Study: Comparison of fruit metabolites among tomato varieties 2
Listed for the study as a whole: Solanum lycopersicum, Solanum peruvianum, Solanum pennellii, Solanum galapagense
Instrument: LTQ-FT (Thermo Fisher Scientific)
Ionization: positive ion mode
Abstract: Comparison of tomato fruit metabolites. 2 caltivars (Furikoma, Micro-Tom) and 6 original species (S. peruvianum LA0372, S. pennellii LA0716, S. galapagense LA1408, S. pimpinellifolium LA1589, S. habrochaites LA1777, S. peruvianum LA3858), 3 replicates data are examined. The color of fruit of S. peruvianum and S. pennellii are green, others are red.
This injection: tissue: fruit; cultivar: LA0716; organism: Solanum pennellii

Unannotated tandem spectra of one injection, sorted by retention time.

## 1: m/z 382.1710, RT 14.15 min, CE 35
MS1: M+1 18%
	202.111 0.03
	220.109 1.00
	313.884 0.53

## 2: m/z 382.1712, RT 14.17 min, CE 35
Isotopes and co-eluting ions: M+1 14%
	202.107 0.03
	220.159 1.00
	313.944 0.38

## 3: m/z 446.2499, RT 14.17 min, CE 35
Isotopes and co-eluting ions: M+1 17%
	142.108 0.05
	266.224 0.14
	284.195 1.00
	428.255 0.02

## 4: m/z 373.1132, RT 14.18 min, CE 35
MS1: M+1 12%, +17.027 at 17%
	124.132 0.06
	135.897 0.04
	185.176 0.06
	194.926 0.03
	211.022 0.13
	219.086 0.03
	226.163 0.05
	237.001 0.02
	268.229 0.08
	293.235 0.17
	299.317 0.38
	300.934 0.11
	309.168 0.07
	311.286 0.13
	313.068 0.18
	327.230 0.08
	336.157 0.12
	337.299 0.03
	341.140 0.11
	346.259 0.03
	348.805 0.12
	353.150 0.13
	355.157 1.00
	361.722 0.08
	364.132 0.42
	365.019 0.21

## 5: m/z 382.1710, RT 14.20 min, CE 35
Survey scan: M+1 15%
	202.101 0.04
	220.192 1.00
	313.903 0.33

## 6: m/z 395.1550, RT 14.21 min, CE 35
	134.155 0.09
	164.967 0.06
	196.962 0.12
	215.152 0.10
	231.244 0.05
	232.137 0.06
	233.114 0.17
	239.876 0.05
	243.000 0.06
	248.072 0.06
	264.978 0.09
	266.098 0.09
	288.784 0.13
	302.908 0.09
	304.190 0.05
	304.928 0.05
	314.099 0.12
	320.084 0.07
	330.262 0.12
	341.061 0.05
	343.162 0.05
	344.155 0.06
	348.934 0.23
	351.257 0.20
	353.990 0.07
	359.009 0.10
	362.287 0.06
	363.159 0.07
	365.821 0.45
	367.018 0.08
	371.707 0.05
	373.054 0.05
	377.176 1.00
	380.187 0.05
	383.710 0.27
	385.993 0.65

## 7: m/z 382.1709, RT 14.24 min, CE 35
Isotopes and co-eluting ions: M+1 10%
	202.065 0.04
	220.132 1.00
	312.851 0.04
	313.927 0.88
	364.265 0.03

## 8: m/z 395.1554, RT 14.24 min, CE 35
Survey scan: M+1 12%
	133.977 0.04
	144.978 0.04
	215.014 0.03
	221.081 0.03
	222.111 0.04
	233.120 0.05
	262.228 0.03
	266.041 0.05
	267.158 0.08
	277.026 0.03
	279.780 0.02
	294.222 0.05
	298.791 0.03
	304.823 0.10
	309.352 0.03
	310.971 0.04
	326.224 0.02
	337.236 0.03
	338.939 0.03
	340.158 0.06
	351.032 0.12
	353.365 0.03
	354.009 0.04
	359.141 0.03
	360.333 0.05
	363.160 0.05
	365.692 0.47
	367.244 0.04
	368.773 0.08
	371.886 0.06
	377.024 0.39
	378.848 0.08
	383.322 1.00
	386.287 0.33
	387.181 0.07

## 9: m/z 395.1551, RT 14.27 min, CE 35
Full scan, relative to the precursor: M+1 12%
	179.147 0.07
	191.204 0.03
	215.162 0.12
	233.175 0.08
	266.083 0.04
	273.966 0.04
	303.138 0.03
	312.338 0.04
	316.988 0.04
	321.329 0.04
	323.082 0.16
	335.007 0.07
	336.039 0.04
	339.193 0.09
	341.145 0.03
	344.897 0.05
	345.894 0.04
	348.964 0.04
	350.886 0.11
	353.931 0.09
	356.346 0.08
	359.148 0.07
	363.278 0.08
	366.669 0.11
	368.260 0.04
	372.007 0.18
	372.757 0.03
	373.742 0.05
	377.197 0.19
	378.129 0.04
	379.107 0.38
	380.116 0.06
	380.825 0.06
	382.190 0.05
	383.346 1.00
	386.168 0.45

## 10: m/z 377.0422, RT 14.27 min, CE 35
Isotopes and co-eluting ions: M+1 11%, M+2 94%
	308.005 0.30
	308.989 1.00

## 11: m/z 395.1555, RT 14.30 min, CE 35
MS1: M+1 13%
	134.064 0.03
	179.191 0.11
	215.028 0.09
	223.089 0.02
	233.040 0.04
	240.137 0.03
	263.260 0.05
	266.241 0.11
	273.196 0.05
	273.804 0.05
	274.934 0.04
	295.010 0.03
	297.069 0.03
	302.260 0.05
	305.069 0.08
	314.082 0.03
	323.807 0.03
	326.362 0.06
	334.097 0.02
	335.129 0.03
	345.239 0.04
	346.387 0.08
	348.958 0.03
	351.396 0.06
	354.392 0.04
	363.242 0.03
	367.039 0.03
	368.130 0.08
	369.272 0.03
	372.737 0.03
	377.158 0.29
	378.776 0.16
	383.272 1.00
	383.944 0.21
	385.808 0.28
	386.453 0.03

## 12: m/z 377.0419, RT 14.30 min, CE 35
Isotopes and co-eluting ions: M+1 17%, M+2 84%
	307.982 0.26
	309.036 1.00

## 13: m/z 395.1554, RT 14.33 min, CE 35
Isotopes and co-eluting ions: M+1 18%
	169.185 0.04
	175.034 0.02
	178.959 0.03
	180.110 0.08
	215.262 0.14
	231.207 0.04
	233.159 0.07
	251.232 0.04
	258.033 0.03
	265.120 0.10
	266.232 0.14
	272.063 0.03
	304.971 0.04
	316.283 0.02
	320.179 0.03
	337.244 0.04
	339.257 0.03
	342.801 0.03
	349.072 0.05
	351.214 0.07
	353.930 0.04
	359.094 0.09
	363.309 0.02
	368.969 0.03
	371.731 0.14
	374.267 0.03
	375.952 0.04
	377.251 0.17
	378.267 0.08
	378.969 0.29
	380.774 0.04
	383.221 1.00
	383.960 0.09
	385.967 0.22
	387.305 0.03
	388.714 0.05

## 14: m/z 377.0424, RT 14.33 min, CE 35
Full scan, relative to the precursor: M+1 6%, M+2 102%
	308.025 0.46
	308.972 1.00

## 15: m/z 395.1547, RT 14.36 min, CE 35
	122.091 0.03
	159.033 0.06
	173.122 0.05
	179.073 0.16
	180.138 0.10
	203.218 0.04
	209.235 0.03
	214.270 0.03
	240.176 0.03
	245.138 0.05
	252.944 0.12
	265.137 0.34
	266.056 0.32
	272.326 0.10
	273.272 0.06
	274.106 0.03
	275.152 0.09
	304.866 0.05
	308.670 0.10
	320.269 0.06
	322.048 0.03
	329.402 0.03
	338.894 0.07
	341.065 0.08
	349.142 0.04
	351.295 0.13
	359.143 0.03
	363.135 0.05
	366.233 0.05
	373.373 0.06
	376.941 1.00
	377.975 0.08
	380.407 0.04
	383.335 0.37
	385.864 0.31
	386.889 0.09

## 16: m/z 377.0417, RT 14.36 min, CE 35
	308.044 0.39
	308.976 1.00

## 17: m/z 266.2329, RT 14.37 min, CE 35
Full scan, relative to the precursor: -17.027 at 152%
	123.151 0.02
	202.025 0.08
	221.151 0.02
	222.125 0.34
	223.186 0.10
	237.963 0.14
	249.095 0.02
	251.857 0.03
	257.897 1.00

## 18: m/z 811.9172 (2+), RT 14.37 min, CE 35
	308.182 0.03
	456.286 0.02
	457.195 0.03
	665.687 0.03
	666.320 0.05
	666.927 0.12
	680.152 0.24
	680.953 0.53
	681.972 0.04
	722.683 0.07
	723.409 0.14
	724.042 0.02
	728.290 0.04
	729.031 0.03
	736.727 0.36
	737.386 1.00
	738.100 0.22
	780.336 0.03
	789.090 0.22
	793.891 0.07
	794.540 0.12
	802.607 0.06
	995.484 0.05
	996.558 0.04
	1065.485 0.04
	1066.417 0.05
	1067.417 0.05
	1164.578 0.08
	1165.508 0.11
	1166.460 0.17
	1167.555 0.04
	1222.555 0.07
	1223.450 0.08
	1360.742 0.02

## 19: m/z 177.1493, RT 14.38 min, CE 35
	90.923 0.03
	93.098 0.02
	116.966 0.08
	130.104 0.06
	131.142 0.36
	134.910 0.09
	136.049 0.14
	141.102 0.39
	145.145 0.26
	147.147 0.15
	149.150 0.57
	150.133 0.02
	153.921 0.53
	159.095 1.00
	160.180 0.22
	161.091 0.02
	162.061 0.04
	163.027 0.03
	168.218 0.96
	169.042 0.04

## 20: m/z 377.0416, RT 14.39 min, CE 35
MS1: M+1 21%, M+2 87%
	307.973 0.34
	308.996 1.00

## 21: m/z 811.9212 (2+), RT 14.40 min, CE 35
	308.238 0.02
	665.869 0.04
	666.843 0.16
	667.526 0.04
	680.253 0.29
	680.947 0.46
	723.246 0.16
	728.085 0.04
	728.799 0.04
	736.634 0.36
	737.448 1.00
	738.325 0.04
	788.873 0.24
	789.486 0.08
	794.112 0.14
	795.002 0.02
	802.600 0.07
	996.487 0.03
	1065.332 0.04
	1066.497 0.07
	1067.520 0.06
	1164.440 0.06
	1165.484 0.13
	1166.433 0.17
	1167.553 0.04
	1221.559 0.02
	1222.523 0.03
	1223.551 0.08

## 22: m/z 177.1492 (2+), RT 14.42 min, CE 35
	81.100 0.03
	83.118 0.02
	93.066 0.02
	95.166 0.03
	107.270 0.05
	109.077 0.11
	119.036 0.03
	121.159 0.06
	127.339 0.02
	129.115 0.03
	130.046 0.07
	131.179 0.26
	132.034 0.03
	132.952 0.20
	135.078 0.13
	136.084 0.20
	138.171 0.05
	141.007 0.29
	145.145 0.30
	147.095 0.12
	149.025 0.69
	150.945 0.03
	154.141 0.27
	154.749 0.04
	156.146 0.15
	159.025 0.99
	160.179 0.32
	162.873 0.16
	167.555 0.07
	168.388 1.00
	169.189 0.04
	171.613 0.04
	203.242 0.03
	208.352 0.02
	233.210 0.02
	263.101 0.08

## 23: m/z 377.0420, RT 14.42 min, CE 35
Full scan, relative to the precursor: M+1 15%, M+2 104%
	307.976 0.29
	308.953 1.00

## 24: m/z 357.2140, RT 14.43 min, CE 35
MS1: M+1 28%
	215.117 1.00

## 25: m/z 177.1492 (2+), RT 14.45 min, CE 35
	59.086 0.03
	81.229 0.04
	95.029 0.02
	103.215 0.04
	106.265 0.02
	109.188 0.17
	114.928 0.02
	117.483 0.04
	119.031 0.03
	120.416 0.05
	121.218 0.12
	130.161 0.06
	131.148 0.41
	132.211 0.12
	133.110 0.07
	135.146 0.10
	136.088 0.09
	141.132 0.27
	145.170 0.39
	147.216 0.22
	149.143 0.65
	151.194 0.05
	154.017 0.32
	154.644 0.02
	156.278 0.04
	159.104 1.00
	160.167 0.28
	162.865 0.03
	165.543 0.07
	168.063 0.57
	168.751 0.77
	171.328 0.06
	193.068 0.03
	195.099 0.04
	203.338 0.11
	296.279 0.06

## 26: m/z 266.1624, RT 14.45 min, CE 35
	222.086 0.30
	223.151 0.03
	257.762 1.00

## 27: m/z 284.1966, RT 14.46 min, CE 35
	142.109 0.03
	248.303 0.05
	266.166 1.00

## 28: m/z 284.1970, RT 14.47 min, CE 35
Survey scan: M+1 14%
	142.167 0.02
	248.262 0.05
	266.195 1.00

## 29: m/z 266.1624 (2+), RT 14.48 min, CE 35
	123.118 0.02
	184.202 0.03
	222.110 0.50
	223.139 0.05
	257.757 1.00
	293.178 0.02
	310.191 0.41
	311.311 0.06
	367.352 0.03

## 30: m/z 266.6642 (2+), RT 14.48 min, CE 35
	123.094 0.04
	184.267 0.04
	222.116 0.58
	223.135 0.07
	257.817 1.00
	258.656 0.03
	293.295 0.04
	310.198 0.51
	311.261 0.07
	367.254 0.04

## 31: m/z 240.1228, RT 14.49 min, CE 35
	86.004 0.03
	157.185 0.03
	166.060 0.23
	167.089 0.11
	169.167 0.05
	181.116 0.07
	182.229 0.04
	194.033 0.08
	195.130 0.90
	197.113 0.02
	199.141 0.03
	200.037 0.03
	201.961 0.22
	204.081 0.91
	209.046 0.14
	222.155 0.56
	223.185 1.00
	230.022 0.03

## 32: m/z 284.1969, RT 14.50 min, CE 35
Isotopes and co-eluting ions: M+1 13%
	142.230 0.03
	248.249 0.04
	266.209 1.00

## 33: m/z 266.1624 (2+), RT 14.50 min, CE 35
	123.063 0.04
	184.249 0.07
	222.118 1.00
	223.153 0.09
	239.074 0.02
	257.772 0.63
	293.199 0.06
	310.209 0.83
	311.293 0.11
	367.289 0.05

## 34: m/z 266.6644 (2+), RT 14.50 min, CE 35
	123.141 0.06
	184.236 0.09
	222.132 1.00
	223.168 0.13
	239.133 0.03
	257.760 0.58
	293.212 0.07
	310.219 0.85
	311.214 0.17
	312.204 0.02
	367.331 0.07
	368.357 0.03

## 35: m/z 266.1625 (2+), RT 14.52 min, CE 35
	123.123 0.05
	165.135 0.02
	184.157 0.08
	222.110 1.00
	223.194 0.10
	239.037 0.03
	257.759 0.29
	293.268 0.09
	310.204 0.99
	311.288 0.15
	367.327 0.07

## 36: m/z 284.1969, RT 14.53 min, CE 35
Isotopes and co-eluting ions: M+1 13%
	248.222 0.04
	266.206 1.00

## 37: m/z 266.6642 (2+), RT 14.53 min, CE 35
	123.164 0.06
	165.123 0.02
	184.298 0.09
	222.141 1.00
	223.176 0.12
	239.164 0.03
	257.650 0.18
	258.302 0.08
	293.247 0.05
	310.243 0.81
	311.206 0.16
	367.277 0.08
	368.334 0.02

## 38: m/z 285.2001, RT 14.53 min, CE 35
	249.292 0.05
	266.419 0.11
	267.229 1.00

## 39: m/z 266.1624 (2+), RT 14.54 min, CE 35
	123.078 0.07
	184.184 0.05
	222.106 1.00
	223.130 0.09
	239.267 0.03
	257.802 0.21
	293.248 0.07
	310.207 0.90
	311.305 0.15
	367.290 0.07
	368.358 0.02

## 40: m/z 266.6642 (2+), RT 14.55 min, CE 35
	123.185 0.07
	184.309 0.05
	222.153 1.00
	223.151 0.11
	224.186 0.03
	257.827 0.19
	293.372 0.06
	310.211 0.84
	311.265 0.15
	312.243 0.02
	367.355 0.06
	368.326 0.02
